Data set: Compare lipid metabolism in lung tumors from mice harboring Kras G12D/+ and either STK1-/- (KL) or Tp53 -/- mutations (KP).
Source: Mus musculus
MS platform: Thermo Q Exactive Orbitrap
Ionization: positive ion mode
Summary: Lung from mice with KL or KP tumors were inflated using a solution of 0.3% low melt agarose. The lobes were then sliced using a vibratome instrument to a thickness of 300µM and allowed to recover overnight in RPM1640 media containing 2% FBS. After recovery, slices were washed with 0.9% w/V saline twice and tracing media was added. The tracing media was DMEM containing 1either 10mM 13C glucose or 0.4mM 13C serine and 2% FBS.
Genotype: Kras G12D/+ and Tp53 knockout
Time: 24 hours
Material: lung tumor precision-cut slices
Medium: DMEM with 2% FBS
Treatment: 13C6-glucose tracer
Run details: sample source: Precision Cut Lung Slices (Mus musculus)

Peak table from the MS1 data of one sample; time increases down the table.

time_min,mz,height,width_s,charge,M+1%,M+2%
12.41,1620.194,6.5e6,4,1,102,73
12.41,797.636,6.4e6,9,1,76,-
12.41,1534.170,2.6e6,6,1,77,42
12.41,1502.114,2.4e6,5,1,76,-
12.41,783.606,2.0e6,9,-,-,-
12.41,1537.190,1.8e6,7,1,72,56
12.41,1520.097,1.5e6,5,-,-,-
12.41,534.524,1.5e6,4,-,-,-
12.41,1477.139,8.9e5,9,-,-,-
12.42,1578.146,8.0e6,5,1,107,51
12.42,780.591,6.5e6,6,1,57,-
12.42,801.650,5.8e6,7,1,64,-
12.42,793.622,5.4e6,8,-,-,-
12.42,800.647,4.6e6,8,-,-,-
12.42,1560.097,4.0e6,4,1,110,65
12.42,820.618,3.7e6,7,-,-,-
12.42,818.626,2.1e6,5,-,-,-
12.42,860.615,1.8e6,7,-,-,-
12.42,776.579,1.6e6,8,-,-,-
12.42,1444.112,1.5e6,5,1,77,-
12.42,630.544,9.4e5,6,-,-,-
12.43,790.536,3.4e6,9,-,-,-
12.43,1495.091,3.0e6,6,1,64,-
12.43,1552.164,2.1e6,5,1,116,-
12.43,805.663,1.6e6,6,-,-,-
12.43,773.614,1.6e6,9,-,-,-
12.44,1602.214,3.9e6,6,1,63,40
12.44,1467.152,2.7e6,6,1,53,67
12.44,779.591,1.4e6,6,-,-,-
12.44,1488.173,1.2e6,3,-,-,-
12.44,1541.210,8.7e5,5,-,-,-
12.45,627.534,6.7e6,7,1,50,-
12.45,1453.140,6.5e6,7,-,-,-
12.45,1478.153,4.8e6,7,1,107,63
12.45,794.626,3.3e6,6,-,-,-
12.45,861.619,1.3e6,7,-,-,-
12.45,777.583,1.1e6,6,-,-,-
12.45,1513.193,1.0e6,5,1,111,-
12.45,512.197,9.2e5,7,-,-,-
12.45,1462.120,8.1e6,5,1,88,54
12.45,799.643,5.3e6,7,-,-,-
12.45,603.534,3.8e6,7,-,-,-
12.45,803.657,3.4e6,8,1,43,-
12.45,1444.175,1.5e6,8,1,97,-
12.45,1515.203,1.4e6,6,1,105,86
12.45,1447.181,1.4e6,8,-,-,-
12.45,606.509,9.3e5,7,-,-,-
12.46,791.539,2.2e6,7,-,-,-
12.46,1482.169,1.9e6,13,-,-,-
12.46,1533.152,1.8e6,4,-,-,-
12.46,757.596,1.8e6,7,-,-,-
12.46,778.588,1.5e6,7,-,-,-
12.46,785.611,1.3e6,6,-,-,-
12.46,754.587,1.3e6,7,-,-,-
12.46,784.607,1.1e6,8,-,-,-
12.46,1450.120,1.1e6,5,-,-,-
12.46,1476.137,9.5e5,4,-,-,-
12.46,627.518,9.2e5,5,-,-,-
12.47,1452.136,6.8e6,8,-,-,-
12.47,1491.105,1.8e6,4,-,-,-
12.47,1527.222,1.1e6,4,-,-,-
12.48,1510.193,4.6e6,8,1,60,43
12.48,809.586,2.2e6,14,-,-,-
12.48,1444.071,1.7e6,5,1,77,-
12.48,1394.094,1.5e6,4,1,102,-
12.48,818.569,9.4e5,8,-,-,-
12.48,629.540,8.1e5,5,-,-,-
12.49,585.519,3.7e6,5,1,36,-
12.49,547.472,3.6e6,7,1,45,-
12.49,714.544,2.8e6,5,1,39,-
12.49,756.591,2.4e6,7,-,-,-
12.49,604.538,1.6e6,9,-,-,-
12.49,759.605,1.2e6,10,-,-,-
12.49,731.568,1.0e6,6,-,-,-
12.49,1420.074,1.0e6,4,1,124,-
12.49,535.508,1.0e6,6,-,-,-
12.49,1442.095,9.5e5,5,1,94,-
12.50,728.559,6.3e6,6,-,-,-
12.50,582.509,4.1e6,7,1,43,-
12.50,550.482,2.2e6,5,-,-,-
12.50,1448.185,1.7e6,6,1,76,75
12.50,752.580,1.2e6,5,-,-,-
12.50,755.590,9.2e5,6,-,-,-
12.50,1459.168,7.6e5,6,-,-,-
12.50,1513.197,7.4e5,5,-,-,-
12.51,772.641,7.9e5,6,-,-,-
12.51,768.689,7.4e5,6,-,-,-
12.51,658.531,7.4e5,2,-,-,-
12.52,862.672,7.4e5,5,-,-,-
12.52,740.557,6.8e6,12,1,44,-
12.52,1454.147,4.9e6,9,1,103,52
12.52,1534.201,1.9e6,10,-,-,-
12.52,1555.192,1.9e6,3,1,96,-
12.52,971.722,9.1e5,5,-,-,-
12.52,764.674,8.6e5,5,-,-,-
12.52,749.687,7.9e5,7,-,-,-
12.53,742.573,6.5e6,8,1,47,-
12.53,829.677,5.2e6,6,1,62,17
12.53,732.630,4.8e6,6,-,-,-
12.53,678.545,4.3e6,4,1,39,-
12.53,733.635,4.2e6,6,1,76,78
12.53,537.535,3.2e6,6,1,37,-
12.53,1481.167,3.1e6,14,-,-,-
12.53,656.524,3.1e6,6,1,46,-
12.53,729.621,3.0e6,5,-,-,-
12.53,782.603,2.9e6,12,-,-,-
12.53,737.646,2.5e6,6,1,36,72
12.53,1497.199,2.3e6,5,1,113,-
12.53,659.534,2.3e6,5,1,50,-
12.53,727.614,2.2e6,6,-,-,-
12.53,771.636,1.9e6,6,-,-,-
12.53,758.603,1.9e6,10,-,-,-
12.53,741.660,1.4e6,4,1,57,98
12.53,1396.107,1.3e6,6,-,-,-
12.53,747.681,1.2e6,5,-,-,-
12.53,829.786,1.0e6,5,-,-,-
12.53,1494.183,7.8e5,4,1,135,95
12.54,797.579,6.9e6,5,1,54,21
12.54,730.623,3.9e6,5,-,-,-
12.54,731.627,3.7e6,7,-,-,-
12.54,728.617,2.8e6,5,-,-,-
12.54,726.610,2.8e6,4,-,-,-
12.54,745.673,1.9e6,5,-,-,-
12.54,1536.208,1.2e6,5,-,-,-
12.54,1554.187,1.1e6,7,-,-,-
12.54,1512.137,1.1e6,8,1,124,-
12.54,744.668,1.1e6,4,-,-,-
12.54,1473.146,7.8e5,8,-,-,-
12.55,552.635,1.7e6,8,-,-,-
12.56,1470.088,2.7e6,6,1,100,70
12.56,1462.159,2.2e6,5,1,115,-
12.56,764.559,2.1e6,11,1,66,-
12.56,1483.177,1.7e6,8,-,-,-
12.56,767.686,1.2e6,12,-,-,-
12.56,1493.167,9.0e5,5,-,-,-
12.56,818.589,8.2e5,5,-,-,-
12.57,684.203,4.2e6,5,1,59,47
12.57,970.718,1.4e6,6,-,-,-
12.57,832.696,9.0e5,5,-,-,-
12.57,760.656,8.3e5,4,-,-,-
12.57,815.776,7.8e5,13,-,-,-
12.58,551.632,7.8e6,10,-,-,-
12.58,730.540,4.6e6,5,1,47,-
12.58,1422.124,3.8e6,5,1,79,29
12.58,824.769,3.0e6,16,-,-,-
12.58,778.627,2.1e6,5,-,-,-
12.58,778.575,1.7e6,4,-,-,-
12.58,1491.146,1.4e6,12,1,58,-
12.58,757.555,8.0e5,5,-,-,-
12.58,802.574,7.4e5,6,-,-,-
12.58,1476.134,7.4e5,5,1,96,-
12.59,1420.112,2.4e6,6,1,79,-
12.59,903.811,1.8e6,14,-,-,-
12.59,1446.086,1.7e6,3,1,86,-
12.59,1497.105,1.5e6,4,-,-,-
12.59,1426.065,1.5e6,3,1,79,63
12.59,1439.118,1.4e6,5,1,76,-
12.59,1436.104,1.3e6,5,1,103,-
12.59,1499.115,8.2e5,5,-,-,-
12.59,826.776,7.7e5,12,-,-,-
12.59,538.519,7.7e5,5,-,-,-
12.59,1404.080,6.3e6,4,1,98,48
12.59,561.524,4.3e6,5,1,41,-
12.59,1466.184,2.3e6,8,1,66,44
12.59,900.801,1.8e6,12,1,67,-
12.59,906.791,1.8e6,21,-,-,-
12.59,1446.128,1.4e6,6,1,109,109
12.59,894.833,1.4e6,16,-,-,-
12.59,772.696,1.1e6,14,-,-,-
12.59,956.806,1.0e6,15,1,63,-
12.60,813.770,4.4e6,13,1,60,-
12.60,632.524,4.2e6,12,1,60,-
12.60,1454.095,4.2e6,5,1,96,54
12.60,635.534,3.0e6,10,-,-,-
12.60,844.606,1.7e6,7,1,60,-
12.60,1490.187,1.5e6,3,1,59,-
12.60,894.754,1.1e6,21,-,-,-
12.60,828.641,1.1e6,4,-,-,-
12.60,769.615,1.1e6,6,-,-,-
12.60,605.550,7.4e5,5,-,-,-
12.61,797.652,6.5e6,6,1,49,12
12.61,540.503,6.1e6,5,1,35,-
12.61,827.780,5.3e6,13,1,51,-
12.61,575.540,4.2e6,5,1,39,-
12.61,865.641,2.1e6,13,-,-,-
12.61,807.572,2.0e6,12,-,-,-
12.61,615.498,1.4e6,5,-,-,-
12.61,904.815,1.2e6,9,-,-,-
12.61,748.640,1.1e6,5,-,-,-
12.61,598.540,9.9e5,17,-,-,-
12.61,1191.809,9.2e5,3,-,-,-
12.61,934.822,9.0e5,15,-,-,-
12.61,867.683,7.4e5,4,-,-,-
12.62,709.550,8.5e6,5,-,-,-
12.62,692.523,9.3e5,7,-,-,-
12.62,1313.867,7.5e5,4,-,-,-
12.63,611.534,5.1e6,7,-,-,-
12.63,1473.104,1.1e6,13,1,93,-
12.63,875.709,8.7e5,6,-,-,-
12.63,1408.097,7.5e5,4,-,-,-
